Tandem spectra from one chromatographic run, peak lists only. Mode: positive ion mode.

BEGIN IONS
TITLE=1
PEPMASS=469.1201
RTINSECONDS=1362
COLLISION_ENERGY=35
340.012 100
210.988 5
265.037 4
394.050 3
END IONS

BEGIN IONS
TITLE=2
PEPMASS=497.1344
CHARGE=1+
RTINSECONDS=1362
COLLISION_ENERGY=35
368.063 100
367.067 63
221.080 13
237.983 8
222.057 7
238.983 5
END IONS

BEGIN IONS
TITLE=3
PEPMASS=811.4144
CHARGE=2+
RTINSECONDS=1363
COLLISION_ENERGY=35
736.624 100
680.127 45
737.506 26
1165.535 17
788.202 16
722.700 15
1164.542 13
666.103 10
681.002 8
1066.552 7
1221.773 7
1065.600 6
793.153 5
788.918 5
801.784 5
666.921 5
1222.697 5
727.717 5
1166.687 4
994.424 4
308.154 4
793.982 3
728.361 3
995.560 3
723.575 2
802.496 2
555.203 2
END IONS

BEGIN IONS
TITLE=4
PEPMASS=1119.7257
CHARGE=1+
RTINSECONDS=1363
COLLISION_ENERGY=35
1003.997 100
1065.398 54
672.818 39
1055.690 30
899.672 29
510.400 22
END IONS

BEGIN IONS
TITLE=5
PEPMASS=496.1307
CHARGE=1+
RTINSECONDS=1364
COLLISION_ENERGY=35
367.030 100
221.109 10
238.029 8
END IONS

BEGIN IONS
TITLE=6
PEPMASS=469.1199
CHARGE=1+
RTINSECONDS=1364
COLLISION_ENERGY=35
340.046 100
211.097 6
265.131 4
394.056 3
END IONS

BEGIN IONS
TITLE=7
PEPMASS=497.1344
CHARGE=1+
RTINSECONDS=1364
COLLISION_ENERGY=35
368.055 100
367.018 70
221.069 14
238.006 8
222.100 7
239.065 5
END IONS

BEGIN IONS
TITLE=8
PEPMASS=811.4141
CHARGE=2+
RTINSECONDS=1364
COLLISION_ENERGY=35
736.611 100
680.088 49
737.406 30
788.551 21
722.703 16
1165.564 16
1164.565 16
666.508 13
680.841 11
1221.547 9
793.130 7
1066.495 6
1222.589 6
787.740 6
665.728 5
801.722 5
723.435 5
1166.631 5
1065.346 5
728.597 4
994.302 3
995.415 3
727.778 3
681.518 3
1223.637 3
308.155 3
802.484 2
456.265 2
538.414 2
794.081 2
END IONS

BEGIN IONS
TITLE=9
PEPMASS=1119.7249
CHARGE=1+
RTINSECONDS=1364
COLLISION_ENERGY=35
1091.390 100
1055.050 98
739.519 62
1100.642 53
811.292 52
1013.820 31
764.682 11
668.821 10
END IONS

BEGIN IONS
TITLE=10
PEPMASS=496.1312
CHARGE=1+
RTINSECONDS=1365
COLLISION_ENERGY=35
367.078 100
221.116 13
237.994 8
END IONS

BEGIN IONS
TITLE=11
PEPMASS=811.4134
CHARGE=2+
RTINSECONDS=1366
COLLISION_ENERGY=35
736.682 100
680.177 51
737.468 24
788.265 17
722.862 15
1164.496 14
666.146 12
680.959 11
1165.568 11
1221.639 7
789.128 6
1222.637 6
1066.517 6
793.203 6
1065.537 6
793.887 5
727.819 5
1166.584 4
994.377 4
801.636 4
995.519 4
728.571 4
456.215 2
1223.552 2
667.011 2
END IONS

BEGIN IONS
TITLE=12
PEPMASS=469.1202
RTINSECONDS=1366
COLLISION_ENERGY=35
340.139 100
211.081 5
265.156 4
394.012 3
END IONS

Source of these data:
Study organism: Brassica oleracea var. capitata
Instrument: LTQ-FT (Thermo Fisher Scientific)
Sample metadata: tissue: leaf; cultivar: T-767; organism: Brassica oleracea var. capitata
Project: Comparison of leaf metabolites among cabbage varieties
